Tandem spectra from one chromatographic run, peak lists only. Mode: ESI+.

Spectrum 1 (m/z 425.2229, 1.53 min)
84.0801; 113 | 110.0716; 328 | 129.1024; 127 | 147.1138; 94 | 244.1677; 330 | 261.1258; 287 | 328.6976; 85 | 338.8511; 999
339.1833; 328 | 371.6927; 79

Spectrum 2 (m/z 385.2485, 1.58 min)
86.0960; 115 | 110.0706; 148 | 169.1349; 191 | 183.1505; 189 | 197.1303; 344 | 211.1465; 148 | 286.1788; 999 | 287.1818; 108
363.1819; 110 | 385.2483; 622

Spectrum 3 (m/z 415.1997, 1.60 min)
91.0532; 83 | 136.0760; 999 | 137.0791; 97 | 219.1136; 66 | 227.1158; 214 | 239.1044; 144 | 244.1403; 156 | 273.1454; 63
363.6857; 106 | 407.2067; 102

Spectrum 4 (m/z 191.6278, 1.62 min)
86.0959; 999 | 93.0416; 60 | 110.0714; 787 | 111.0737; 94 | 126.0773; 51 | 132.1009; 49 | 138.0656; 132 | 156.0760; 54
166.0619; 117 | 177.0576; 57

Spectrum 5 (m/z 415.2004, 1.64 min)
76.0388; 50 | 91.0537; 86 | 119.0488; 71 | 136.0760; 999 | 137.0777; 78 | 227.1153; 218 | 239.1050; 99 | 244.1414; 92
363.6871; 68 | 407.2064; 82

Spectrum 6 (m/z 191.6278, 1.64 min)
83.0594; 71 | 86.0958; 916 | 93.0446; 118 | 110.0706; 999 | 135.0949; 82 | 138.0673; 73 | 156.0793; 145 | 160.0671; 65
165.1154; 119 | 178.1374; 58

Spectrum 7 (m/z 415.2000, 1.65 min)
110.0706; 61 | 119.0510; 77 | 136.0765; 999 | 137.0793; 140 | 185.0969; 54 | 227.1151; 200 | 239.1063; 163 | 244.1414; 87
287.1457; 62 | 407.2103; 116

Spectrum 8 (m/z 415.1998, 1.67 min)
86.0950; 78 | 91.0533; 95 | 110.0704; 98 | 136.0757; 999 | 137.0780; 87 | 227.1162; 225 | 239.1033; 137 | 244.1437; 115
282.1513; 86 | 407.2095; 113

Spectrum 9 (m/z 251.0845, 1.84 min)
120.0813; 87 | 125.0685; 67 | 136.1025; 63 | 147.1219; 76 | 154.1226; 63 | 156.0709; 65 | 161.1028; 94 | 167.1169; 72
207.1495; 102 | 251.0846; 999

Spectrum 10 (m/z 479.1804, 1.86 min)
86.0962; 27 | 110.0706; 40 | 156.0775; 80 | 173.0909; 23 | 181.0976; 33 | 251.0845; 999 | 252.0875; 104 | 253.0817; 38
257.0812; 46 | 270.1476; 86

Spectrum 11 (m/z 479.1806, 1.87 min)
110.0711; 34 | 156.0770; 71 | 173.0926; 35 | 229.1028; 22 | 251.0846; 999 | 252.0873; 108 | 253.0805; 36 | 257.0828; 39
270.1461; 100 | 362.1196; 22

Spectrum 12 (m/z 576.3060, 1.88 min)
110.0709; 179 | 217.1225; 247 | 245.1307; 236 | 266.1276; 211 | 314.1740; 999 | 315.1768; 180 | 331.1642; 196 | 419.7235; 269
428.2186; 219 | 576.3043; 650

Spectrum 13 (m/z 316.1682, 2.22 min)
104.0525; 162 | 112.0868; 183 | 183.1252; 203 | 188.0954; 180 | 200.1521; 247 | 213.0888; 168 | 227.1151; 105 | 229.1564; 300
272.1376; 999 | 273.1409; 118

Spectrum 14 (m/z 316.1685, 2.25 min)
104.0528; 165 | 112.0865; 128 | 183.1254; 122 | 188.0956; 235 | 200.1519; 153 | 213.0889; 99 | 229.1566; 398 | 255.1105; 70
272.1377; 999 | 273.1404; 108

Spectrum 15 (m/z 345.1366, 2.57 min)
86.0742; 221 | 110.0431; 999 | 116.0413; 382 | 166.0186; 113 | 178.0902; 313 | 223.1004; 516 | 229.0981; 658 | 230.1005; 79
251.0888; 779 | 252.0902; 103

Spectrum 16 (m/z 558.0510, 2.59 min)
171.0634; 34 | 199.0445; 28 | 263.0078; 258 | 264.0104; 42 | 296.0491; 23 | 360.0125; 999 | 361.0146; 226 | 362.0169; 20

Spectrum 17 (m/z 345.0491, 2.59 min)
86.0525; 304 | 110.0152; 999 | 116.0115; 357 | 178.0443; 326 | 217.0395; 77 | 223.0440; 537 | 229.0407; 772 | 230.0436; 84
251.0244; 959 | 252.0263; 131

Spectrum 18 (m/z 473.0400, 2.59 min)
120.0200; 77 | 217.0249; 164 | 218.0280; 22 | 229.0404; 999 | 230.0427; 109 | 245.0061; 111 | 376.0357; 72 | 473.0401; 85

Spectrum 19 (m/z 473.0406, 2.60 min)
120.0201; 67 | 217.0250; 154 | 218.0278; 21 | 229.0403; 999 | 230.0424; 111 | 245.0067; 109 | 376.0362; 67 | 473.0417; 93

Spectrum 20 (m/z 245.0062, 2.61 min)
98.0105; 62 | 120.0203; 462 | 121.0226; 33 | 152.9886; 41 | 153.9962; 308 | 154.9981; 41 | 172.0269; 61 | 197.0346; 20
217.0256; 56 | 245.0060; 999

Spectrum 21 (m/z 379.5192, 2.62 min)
102.0034; 580 | 118.0260; 999 | 143.0454; 643 | 171.0276; 495 | 217.0250; 922 | 226.9904; 596 | 229.0034; 349 | 245.0071; 764
268.0322; 561 | 344.0105; 810

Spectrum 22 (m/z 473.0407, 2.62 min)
86.0522; 85 | 116.0119; 62 | 120.0191; 123 | 217.0249; 125 | 229.0405; 999 | 230.0434; 84 | 245.0055; 123 | 263.0068; 52
376.0351; 86 | 473.0402; 76

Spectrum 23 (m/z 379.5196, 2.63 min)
102.0031; 472 | 118.0264; 999 | 120.0197; 549 | 143.0462; 691 | 171.0271; 560 | 217.0271; 933 | 226.9902; 846 | 245.0058; 810
268.0325; 460 | 344.0105; 736

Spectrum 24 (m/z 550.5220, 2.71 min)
136.0078; 226 | 155.0048; 139 | 217.0264; 104 | 229.9999; 999 | 231.0019; 110 | 235.0283; 154 | 245.0076; 89 | 263.0096; 91
337.0574; 123 | 365.0392; 198

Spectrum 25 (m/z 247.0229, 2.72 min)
100.0238; 74 | 103.0054; 75 | 112.9763; 86 | 114.9972; 77 | 120.0205; 954 | 174.0412; 520 | 202.0234; 167 | 219.0396; 403
220.0471; 117 | 247.0221; 999

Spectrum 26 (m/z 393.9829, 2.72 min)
116.0117; 240 | 129.9998; 372 | 144.0092; 376 | 145.0049; 916 | 157.0005; 358 | 167.9968; 327 | 202.9818; 590 | 216.9906; 999
228.9845; 690 | 393.9820; 339

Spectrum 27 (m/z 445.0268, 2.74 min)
127.0236; 156 | 136.0079; 999 | 155.0048; 188 | 217.0265; 231 | 229.0422; 535 | 235.0291; 456 | 245.0086; 161 | 263.0088; 156
383.0410; 495 | 399.0061; 243

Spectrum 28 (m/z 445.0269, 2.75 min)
120.0208; 159 | 136.0083; 999 | 155.0053; 194 | 217.0269; 262 | 229.0423; 588 | 235.0287; 580 | 245.0081; 221 | 263.0102; 217
383.0410; 620 | 399.0061; 306

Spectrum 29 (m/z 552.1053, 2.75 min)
86.0532; 203 | 183.0591; 268 | 211.0401; 311 | 229.0428; 999 | 230.0005; 90 | 230.0456; 87 | 324.0689; 286 | 342.0703; 114
439.0760; 78 | 552.1056; 875

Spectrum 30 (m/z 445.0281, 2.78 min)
136.0085; 999 | 155.0052; 155 | 217.0269; 276 | 229.0427; 611 | 235.0288; 645 | 245.0082; 189 | 263.0093; 221 | 383.0411; 670
384.0446; 121 | 399.0073; 303

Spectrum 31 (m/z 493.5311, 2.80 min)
116.0127; 999 | 127.0238; 131 | 136.0081; 671 | 155.0056; 247 | 183.0596; 139 | 217.0275; 196 | 235.0278; 281 | 263.0114; 175
337.0569; 192 | 365.0397; 299

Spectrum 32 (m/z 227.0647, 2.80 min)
86.0532; 717 | 97.0183; 36 | 98.0467; 39 | 112.0579; 26 | 114.0355; 78 | 154.0831; 224 | 181.0095; 32 | 182.0652; 113
199.0811; 230 | 227.0645; 999

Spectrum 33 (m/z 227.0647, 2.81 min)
86.0525; 536 | 87.0573; 47 | 98.0469; 53 | 114.0353; 58 | 154.0856; 104 | 155.0887; 32 | 182.0674; 120 | 182.9992; 61
199.0826; 234 | 227.0642; 999

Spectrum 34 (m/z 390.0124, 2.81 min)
86.0532; 476 | 120.0215; 999 | 132.0380; 417 | 166.0046; 468 | 184.0019; 296 | 184.9885; 383 | 197.0325; 338 | 228.9871; 495
229.9875; 723 | 230.9985; 486

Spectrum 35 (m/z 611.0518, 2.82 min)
169.0509; 187 | 173.9808; 771 | 197.0328; 189 | 199.0469; 163 | 244.9946; 999 | 259.0295; 337 | 287.0110; 975 | 288.0133; 139
344.0158; 187 | 583.0406; 177

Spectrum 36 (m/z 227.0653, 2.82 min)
86.0530; 452 | 87.0600; 53 | 114.0345; 125 | 154.0845; 174 | 170.0078; 22 | 182.0645; 261 | 183.0002; 66 | 183.0668; 37
199.0816; 94 | 227.0650; 999

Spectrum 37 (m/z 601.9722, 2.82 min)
116.0134; 466 | 120.0219; 245 | 167.0001; 325 | 217.0279; 874 | 245.0091; 515 | 339.9676; 661 | 360.0170; 999 | 361.0192; 206
458.9838; 502 | 486.9653; 376

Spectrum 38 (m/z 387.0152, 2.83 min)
86.0526; 137 | 130.0015; 227 | 156.0039; 151 | 180.9876; 116 | 183.0027; 457 | 183.9852; 679 | 187.9776; 121 | 228.9859; 999
229.9909; 124 | 387.0160; 166

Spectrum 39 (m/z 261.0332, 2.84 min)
86.0527; 258 | 112.9789; 54 | 114.0342; 60 | 120.0217; 999 | 121.0242; 75 | 132.0155; 49 | 188.0519; 224 | 216.0338; 80
233.0517; 213 | 261.0332; 737

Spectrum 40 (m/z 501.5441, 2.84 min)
86.0534; 441 | 120.0216; 219 | 136.0086; 574 | 185.0747; 472 | 213.0563; 379 | 217.0278; 232 | 229.0430; 999 | 245.0096; 188
383.0433; 568 | 399.0091; 220

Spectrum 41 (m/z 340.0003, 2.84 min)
86.0524; 90 | 106.9957; 121 | 116.0130; 353 | 167.9710; 145 | 185.0174; 125 | 212.0149; 531 | 234.0099; 648 | 235.0115; 100
325.0461; 79 | 340.0005; 999

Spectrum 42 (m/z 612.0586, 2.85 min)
171.0659; 358 | 173.9815; 919 | 199.0476; 850 | 226.9926; 368 | 244.9957; 552 | 259.0302; 353 | 287.0117; 937 | 298.0695; 284
344.0160; 999 | 583.0419; 395

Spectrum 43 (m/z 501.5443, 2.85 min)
86.0538; 459 | 120.0214; 251 | 136.0090; 668 | 155.0060; 217 | 185.0753; 484 | 213.0569; 503 | 217.0280; 361 | 229.0434; 999
383.0427; 604 | 399.0095; 230

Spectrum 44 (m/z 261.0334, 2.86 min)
86.0524; 377 | 87.0577; 54 | 112.9800; 92 | 120.0222; 775 | 121.0252; 108 | 188.0529; 247 | 216.0317; 194 | 233.0506; 338
234.0530; 109 | 261.0339; 999

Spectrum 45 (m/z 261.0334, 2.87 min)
86.0523; 226 | 91.0088; 230 | 112.9798; 235 | 120.0218; 954 | 136.0086; 298 | 189.0592; 217 | 205.9941; 674 | 216.0334; 307
233.0548; 439 | 261.0309; 999

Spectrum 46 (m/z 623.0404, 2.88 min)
86.0531; 59 | 211.9999; 199 | 229.0438; 999 | 230.0471; 115 | 281.0133; 186 | 308.9950; 124 | 395.0008; 162 | 440.0381; 144
606.0212; 242 | 607.0230; 72

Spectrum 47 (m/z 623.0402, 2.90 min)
86.0531; 123 | 211.9992; 176 | 217.0304; 143 | 229.0443; 999 | 230.0471; 104 | 281.0150; 163 | 308.9965; 111 | 395.0025; 119
440.0403; 125 | 606.0262; 186

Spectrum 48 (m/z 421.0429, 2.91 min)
95.0146; 21 | 124.0511; 22 | 151.0497; 720 | 152.0529; 83 | 169.0504; 23 | 179.0308; 188 | 207.0131; 999 | 208.0159; 92
215.0352; 708 | 216.0390; 57

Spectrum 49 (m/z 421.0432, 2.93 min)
151.0493; 702 | 152.0520; 69 | 179.0312; 137 | 207.0130; 999 | 208.0157; 108 | 215.0356; 762 | 216.0410; 54

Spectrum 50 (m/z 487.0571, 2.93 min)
132.0165; 520 | 188.0524; 663 | 215.0360; 999 | 216.0383; 120 | 229.0229; 189 | 245.0468; 240 | 273.0287; 421 | 374.0274; 414
375.0290; 106 | 487.0570; 589

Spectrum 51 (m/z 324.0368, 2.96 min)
121.0158; 34 | 137.0045; 171 | 150.0079; 71 | 151.0133; 75 | 151.0503; 214 | 167.0379; 39 | 177.9873; 47 | 179.0320; 377
207.0130; 337 | 324.0367; 999

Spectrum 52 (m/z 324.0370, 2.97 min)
121.0177; 23 | 137.0043; 65 | 150.0051; 37 | 151.0151; 30 | 151.0502; 86 | 177.9881; 30 | 179.0316; 229 | 180.0343; 20
207.0136; 275 | 324.0370; 999

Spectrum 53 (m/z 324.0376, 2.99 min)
120.0237; 335 | 132.0194; 71 | 150.0033; 48 | 151.0141; 59 | 151.0507; 162 | 178.0021; 534 | 179.0313; 257 | 180.0356; 44
207.0142; 233 | 324.0377; 999

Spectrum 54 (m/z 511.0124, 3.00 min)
130.0026; 267 | 227.0094; 488 | 228.0134; 70 | 229.0458; 180 | 230.0471; 26 | 254.9914; 999 | 255.9938; 166 | 282.9734; 457
283.9756; 75 | 379.9801; 77

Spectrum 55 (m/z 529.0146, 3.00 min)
130.0024; 416 | 131.0056; 46 | 227.0098; 791 | 228.0130; 118 | 229.0455; 251 | 254.9915; 999 | 255.9949; 158 | 282.9727; 550
283.9771; 106 | 379.9798; 135

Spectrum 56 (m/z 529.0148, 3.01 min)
130.0024; 388 | 131.0054; 51 | 227.0094; 665 | 228.0121; 100 | 229.0457; 300 | 254.9921; 999 | 255.9925; 164 | 282.9729; 543
283.9756; 77 | 379.9802; 150

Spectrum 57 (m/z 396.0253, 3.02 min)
154.0120; 430 | 154.0495; 202 | 185.0194; 215 | 194.0235; 170 | 212.0179; 999 | 223.0390; 700 | 229.0448; 733 | 279.0010; 332
353.0297; 479 | 394.0471; 217

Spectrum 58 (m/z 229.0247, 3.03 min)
107.9914; 519 | 108.9959; 25 | 123.0330; 16 | 148.0052; 676 | 149.0036; 25 | 151.0143; 14 | 181.0124; 44 | 211.0124; 37
212.0244; 20 | 229.0248; 999

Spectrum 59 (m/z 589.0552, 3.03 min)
150.9778; 219 | 162.9724; 141 | 183.9877; 230 | 219.0084; 155 | 229.0459; 233 | 236.0270; 369 | 264.0088; 319 | 318.9915; 90
326.0527; 999 | 327.0542; 192

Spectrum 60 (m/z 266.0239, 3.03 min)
109.0248; 286 | 110.0239; 61 | 125.0096; 211 | 153.9896; 102 | 164.0058; 76 | 177.0034; 80 | 177.0565; 60 | 194.0390; 60
220.0403; 223 | 266.0232; 999

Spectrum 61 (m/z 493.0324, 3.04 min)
194.0256; 999 | 195.0278; 130 | 223.0387; 548 | 251.0201; 97 | 269.0226; 163 | 279.0019; 766 | 348.0275; 244 | 376.0086; 271
447.0475; 142 | 493.0337; 184

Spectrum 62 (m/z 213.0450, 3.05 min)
86.0497; 44 | 139.0671; 33 | 143.0098; 34 | 153.9717; 48 | 172.9641; 47 | 184.0717; 47 | 185.0822; 51 | 195.9870; 33
197.9818; 44 | 213.0453; 999

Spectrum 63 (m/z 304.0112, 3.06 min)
129.0072; 80 | 170.9842; 110 | 188.0531; 206 | 229.9724; 999 | 230.9787; 100 | 234.0372; 138 | 258.0258; 115 | 286.0102; 362
287.0115; 84 | 304.0117; 341

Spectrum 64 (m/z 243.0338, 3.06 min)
121.0179; 175 | 122.0263; 172 | 123.0325; 64 | 133.0105; 64 | 134.0195; 152 | 152.0201; 118 | 213.0407; 119 | 225.0309; 118
226.0369; 73 | 243.0345; 999

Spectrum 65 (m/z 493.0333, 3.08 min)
194.0258; 999 | 223.0383; 471 | 229.0472; 110 | 251.0191; 145 | 269.0233; 179 | 279.0015; 519 | 348.0264; 201 | 376.0099; 289
447.0483; 113 | 493.0376; 203

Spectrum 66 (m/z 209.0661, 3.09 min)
86.0559; 87 | 115.0564; 264 | 117.0334; 175 | 134.0193; 133 | 135.0281; 145 | 148.9962; 89 | 153.0285; 357 | 153.9998; 270
191.0694; 399 | 209.0658; 999

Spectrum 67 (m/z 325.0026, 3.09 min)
103.0049; 49 | 120.0236; 413 | 121.0224; 51 | 132.0169; 293 | 133.0201; 62 | 178.0018; 999 | 179.0045; 44 | 276.0385; 214
277.0448; 61 | 325.0029; 156

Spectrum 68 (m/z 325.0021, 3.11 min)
86.0530; 286 | 116.0148; 891 | 120.0243; 558 | 130.0019; 230 | 132.0187; 271 | 137.0037; 354 | 168.0606; 197 | 177.9999; 999
276.0365; 619 | 325.0014; 236

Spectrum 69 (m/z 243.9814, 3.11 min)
91.0124; 208 | 105.0204; 214 | 120.0243; 211 | 128.0034; 208 | 168.0043; 326 | 170.0153; 999 | 197.9979; 887 | 200.0083; 171
216.0000; 943 | 216.9992; 419

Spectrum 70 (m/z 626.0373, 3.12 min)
116.0153; 233 | 177.9772; 593 | 183.0630; 437 | 205.9584; 494 | 211.0449; 751 | 273.0060; 999 | 300.9872; 618 | 326.0542; 989
397.9953; 858 | 511.0255; 231

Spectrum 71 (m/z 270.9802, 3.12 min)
114.9992; 95 | 130.0043; 181 | 141.9973; 171 | 144.0145; 87 | 157.9858; 81 | 168.9941; 90 | 207.9750; 64 | 224.9974; 103
252.9825; 90 | 270.9802; 999

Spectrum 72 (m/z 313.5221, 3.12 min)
86.0546; 250 | 116.0145; 670 | 159.9752; 196 | 177.9763; 779 | 178.9818; 107 | 205.9591; 521 | 273.0070; 999 | 274.0090; 178
300.9878; 575 | 301.9911; 172

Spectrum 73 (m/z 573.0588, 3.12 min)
116.0144; 145 | 120.0230; 233 | 176.0250; 232 | 218.0143; 999 | 219.0173; 158 | 229.0478; 925 | 245.9947; 360 | 317.0367; 378
345.0197; 936 | 346.0218; 173

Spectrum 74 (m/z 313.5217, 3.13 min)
86.0543; 201 | 116.0148; 779 | 159.9746; 183 | 177.9775; 891 | 178.9797; 110 | 187.9572; 109 | 205.9598; 518 | 273.0071; 999
274.0103; 150 | 300.9880; 602

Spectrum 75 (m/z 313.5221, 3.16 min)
86.0548; 174 | 116.0153; 716 | 159.9752; 131 | 177.9772; 646 | 183.0620; 91 | 205.9595; 428 | 273.0070; 999 | 274.0098; 139
300.9890; 592 | 301.9904; 100

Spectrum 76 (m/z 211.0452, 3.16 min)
86.0542; 252 | 98.0152; 65 | 113.9859; 26 | 115.9989; 30 | 138.0584; 45 | 153.9986; 68 | 155.0802; 79 | 167.0544; 23
183.0626; 44 | 211.0459; 999

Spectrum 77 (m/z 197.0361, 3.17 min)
98.0125; 59 | 99.0191; 20 | 124.0566; 31 | 141.0664; 21 | 152.9883; 24 | 153.9998; 35 | 169.0509; 109 | 180.0182; 42
181.9977; 32 | 197.0363; 999

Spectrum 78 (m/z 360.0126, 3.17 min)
102.9894; 297 | 156.0066; 163 | 258.0305; 295 | 270.0237; 525 | 282.0183; 406 | 296.0264; 169 | 300.0197; 731 | 314.0289; 149
358.0814; 195 | 360.0132; 999

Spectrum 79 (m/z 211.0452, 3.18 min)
86.0546; 58 | 98.0123; 62 | 114.0361; 67 | 117.0026; 17 | 138.0641; 18 | 141.9794; 26 | 153.9980; 52 | 161.9362; 19
183.0615; 81 | 211.0451; 999

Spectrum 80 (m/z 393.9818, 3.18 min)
102.9896; 388 | 156.0067; 197 | 168.0026; 170 | 291.9979; 302 | 303.9923; 819 | 315.9849; 374 | 333.9888; 854 | 357.9789; 167
392.0518; 382 | 393.9820; 999

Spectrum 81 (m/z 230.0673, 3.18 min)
86.0550; 589 | 87.0575; 58 | 99.0333; 147 | 132.0391; 999 | 133.0402; 40 | 181.0059; 58 | 184.0823; 78 | 212.0650; 30
230.0680; 55

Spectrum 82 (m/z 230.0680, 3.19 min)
86.0549; 683 | 99.0335; 148 | 132.0396; 999 | 133.0409; 30 | 181.0123; 54 | 184.0825; 66 | 212.0645; 41 | 230.0669; 23

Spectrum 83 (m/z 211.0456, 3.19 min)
86.0551; 213 | 98.0141; 124 | 114.0338; 33 | 127.0251; 26 | 139.0730; 24 | 139.9843; 18 | 154.0017; 29 | 183.0650; 137
195.0289; 21 | 211.0454; 999

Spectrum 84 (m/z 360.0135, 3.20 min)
102.9902; 285 | 167.9987; 199 | 223.0785; 357 | 230.0099; 242 | 258.0256; 201 | 270.0235; 868 | 282.0158; 351 | 300.0200; 696
358.0748; 326 | 360.0144; 999

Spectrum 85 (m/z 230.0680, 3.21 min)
81.0321; 90 | 86.0556; 601 | 99.0333; 157 | 125.0120; 95 | 132.0406; 999 | 133.0395; 113 | 141.0024; 117 | 181.0163; 267
184.0242; 90 | 184.0828; 92

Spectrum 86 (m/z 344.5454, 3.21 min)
84.0043; 186 | 147.0072; 246 | 153.0315; 305 | 193.0776; 218 | 209.0491; 267 | 221.0622; 615 | 226.9970; 239 | 244.0139; 251
249.0450; 999 | 250.0470; 130

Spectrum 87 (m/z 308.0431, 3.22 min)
91.0086; 45 | 118.9940; 87 | 122.9862; 71 | 127.0540; 95 | 136.0114; 762 | 146.9756; 61 | 164.9767; 381 | 181.9963; 999
182.9984; 111 | 262.0594; 38

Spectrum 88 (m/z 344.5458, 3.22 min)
84.0024; 225 | 129.9891; 287 | 147.0046; 163 | 153.0284; 388 | 209.0525; 178 | 221.0618; 420 | 226.9977; 176 | 244.0141; 302
249.0427; 999 | 343.0096; 178

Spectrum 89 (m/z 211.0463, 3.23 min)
86.0545; 186 | 98.0126; 39 | 114.0368; 37 | 138.0632; 47 | 153.9979; 24 | 154.9987; 12 | 155.0819; 14 | 183.0627; 38
188.0075; 16 | 211.0454; 999

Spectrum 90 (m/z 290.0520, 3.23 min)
134.9927; 42 | 148.0189; 39 | 167.9740; 37 | 175.9983; 41 | 203.9814; 59 | 204.9887; 83 | 247.0166; 85 | 248.0246; 549
249.0276; 96 | 290.0523; 999

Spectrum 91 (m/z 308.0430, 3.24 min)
118.9912; 60 | 122.9863; 150 | 127.0523; 160 | 136.0113; 796 | 146.9734; 47 | 164.9778; 306 | 181.9968; 999 | 182.9976; 113
192.0490; 58 | 260.8947; 50

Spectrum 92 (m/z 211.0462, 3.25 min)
86.0550; 168 | 98.0141; 89 | 99.0178; 25 | 127.0704; 15 | 138.0655; 31 | 154.0040; 58 | 156.0091; 16 | 168.0594; 16
183.0625; 100 | 211.0467; 999

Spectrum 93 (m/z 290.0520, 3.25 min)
110.0187; 55 | 143.9776; 78 | 176.0023; 78 | 203.9794; 48 | 204.9900; 48 | 247.0180; 52 | 248.0248; 441 | 249.0245; 55
251.0362; 51 | 290.0532; 999

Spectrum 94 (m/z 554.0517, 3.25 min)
86.0550; 156 | 101.0229; 96 | 120.0249; 190 | 154.0507; 452 | 182.0338; 100 | 244.9999; 999 | 246.0023; 131 | 281.0557; 119
342.0235; 140 | 455.0553; 169

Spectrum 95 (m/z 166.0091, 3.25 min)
82.0263; 684 | 96.0341; 280 | 111.0644; 730 | 120.0246; 999 | 123.0347; 138 | 135.0220; 98 | 138.0650; 662 | 139.0607; 226
148.9857; 100 | 166.0077; 269

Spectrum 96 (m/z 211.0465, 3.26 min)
86.0558; 109 | 98.0143; 71 | 114.0382; 16 | 138.0593; 30 | 154.0016; 51 | 155.0820; 28 | 183.0311; 17 | 183.0686; 76
190.9471; 16 | 211.0462; 999

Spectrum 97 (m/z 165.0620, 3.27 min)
82.0259; 585 | 95.0405; 141 | 96.0339; 756 | 103.0078; 219 | 111.0642; 813 | 120.0235; 522 | 121.0436; 186 | 138.0625; 999
139.0602; 237 | 165.0601; 153

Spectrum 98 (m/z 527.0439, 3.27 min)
171.9951; 125 | 184.9584; 45 | 199.9777; 999 | 200.9817; 117 | 229.0486; 207 | 230.0526; 35 | 271.0190; 343 | 272.0210; 58
299.0007; 394 | 300.0036; 86

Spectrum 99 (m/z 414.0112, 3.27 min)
86.0558; 183 | 130.0056; 352 | 168.9978; 441 | 182.0336; 250 | 187.9851; 272 | 214.9822; 210 | 294.9746; 167 | 298.9894; 179
386.0288; 417 | 414.0105; 999

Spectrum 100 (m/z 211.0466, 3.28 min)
86.0554; 154 | 98.0139; 38 | 114.0372; 21 | 125.0366; 15 | 125.9258; 9 | 138.0595; 21 | 153.9995; 20 | 155.0822; 20
183.0655; 56 | 211.0462; 999

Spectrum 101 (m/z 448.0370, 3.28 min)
86.0562; 133 | 120.0242; 999 | 130.0039; 107 | 156.0118; 83 | 168.9953; 154 | 187.9821; 116 | 206.0201; 148 | 216.0012; 114
265.0336; 95 | 419.9954; 273

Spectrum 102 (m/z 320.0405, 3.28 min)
86.0555; 182 | 116.0169; 602 | 165.9745; 386 | 191.9865; 274 | 201.9659; 150 | 219.9714; 243 | 256.0701; 480 | 257.0799; 151
287.0197; 999 | 314.9998; 415

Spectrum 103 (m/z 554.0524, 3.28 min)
86.0555; 280 | 101.0231; 193 | 116.0163; 199 | 154.0520; 426 | 183.0638; 179 | 223.0039; 255 | 229.0487; 519 | 230.0065; 179
244.9995; 999 | 455.0553; 190

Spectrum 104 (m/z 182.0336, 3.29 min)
80.0105; 193 | 113.9068; 43 | 125.9929; 92 | 136.0485; 468 | 137.0509; 85 | 153.0697; 266 | 159.8986; 43 | 163.0089; 80
163.9909; 46 | 182.0330; 999

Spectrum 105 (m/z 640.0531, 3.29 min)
183.0642; 316 | 191.9886; 513 | 211.0470; 529 | 219.9696; 518 | 287.0186; 999 | 288.0206; 184 | 315.0010; 556 | 326.0583; 880
360.0266; 537 | 412.0087; 483

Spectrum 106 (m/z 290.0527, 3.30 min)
110.0205; 129 | 116.0172; 53 | 143.9768; 173 | 178.0180; 71 | 194.0371; 47 | 218.9940; 50 | 234.0149; 446 | 262.0710; 64
288.0367; 75 | 290.0537; 999

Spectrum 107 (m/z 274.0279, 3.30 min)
157.9985; 90 | 158.9997; 43 | 160.0129; 83 | 169.9936; 41 | 172.0040; 101 | 183.9958; 49 | 186.0120; 35 | 228.0405; 195
229.0470; 47 | 274.0266; 999

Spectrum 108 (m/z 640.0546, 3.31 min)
154.0517; 256 | 183.0638; 327 | 191.9884; 568 | 211.0474; 537 | 219.9706; 437 | 287.0180; 999 | 314.9998; 648 | 326.0581; 891
360.0263; 975 | 412.0093; 671

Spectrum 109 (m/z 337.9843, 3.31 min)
130.0047; 347 | 143.9768; 252 | 259.9901; 151 | 268.0089; 179 | 273.9982; 334 | 275.0037; 181 | 291.9980; 148 | 319.9807; 999
320.9796; 166 | 337.9841; 189

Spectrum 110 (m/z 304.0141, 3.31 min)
143.9779; 123 | 153.0326; 86 | 170.9896; 155 | 188.0575; 105 | 209.0676; 81 | 229.9754; 999 | 234.0409; 164 | 258.0316; 88
286.0137; 395 | 304.0122; 109

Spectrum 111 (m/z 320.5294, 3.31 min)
86.0552; 316 | 116.0166; 880 | 119.0065; 124 | 146.0074; 114 | 191.9898; 378 | 192.9892; 198 | 219.9699; 206 | 287.0177; 999
288.0193; 257 | 315.0012; 703

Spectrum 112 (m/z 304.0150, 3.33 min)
170.9887; 158 | 188.0599; 98 | 229.9748; 999 | 230.9789; 161 | 257.9990; 100 | 258.0423; 155 | 260.0367; 118 | 286.0137; 477
287.0149; 103 | 304.0177; 106

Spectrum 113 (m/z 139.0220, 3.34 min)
94.0174; 32 | 95.0180; 26 | 95.0404; 46 | 96.0216; 25 | 109.0238; 114 | 110.0264; 33 | 111.0297; 26 | 119.0050; 22
121.0186; 324 | 139.0219; 999

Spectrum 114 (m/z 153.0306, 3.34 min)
84.0421; 63 | 107.0100; 86 | 121.0021; 54 | 123.0328; 183 | 125.0497; 61 | 133.0134; 79 | 135.0296; 461 | 136.0316; 194
146.9593; 54 | 153.0316; 999

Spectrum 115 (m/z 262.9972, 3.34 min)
118.0102; 192 | 123.0353; 132 | 145.9937; 999 | 146.9923; 126 | 166.0139; 107 | 176.0020; 81 | 217.9954; 115 | 218.9939; 105
235.0115; 109 | 263.0006; 96

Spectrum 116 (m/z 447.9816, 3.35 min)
116.0156; 212 | 130.0051; 203 | 187.9844; 326 | 206.0220; 241 | 216.0008; 344 | 298.9873; 287 | 374.0167; 230 | 401.9971; 386
420.0007; 501 | 447.9820; 999

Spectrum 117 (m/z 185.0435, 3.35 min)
84.0106; 136 | 109.9833; 136 | 123.9757; 128 | 130.0045; 999 | 143.9799; 128 | 145.9905; 124 | 157.0607; 140 | 165.0650; 201
174.1987; 169 | 185.0432; 144

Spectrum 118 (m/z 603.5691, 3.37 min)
136.0126; 610 | 154.0515; 650 | 217.0330; 267 | 226.9986; 296 | 230.0084; 790 | 253.0748; 199 | 344.0263; 999 | 345.0258; 240
365.0494; 283 | 583.0590; 376

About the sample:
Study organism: Escherichia coli
Acquired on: maXis 4G
Material: culture supernatant
Medium: tryptic soy broth
Extract: solid-phase extraction, methanol eluate
Data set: AMG Bloom Attack
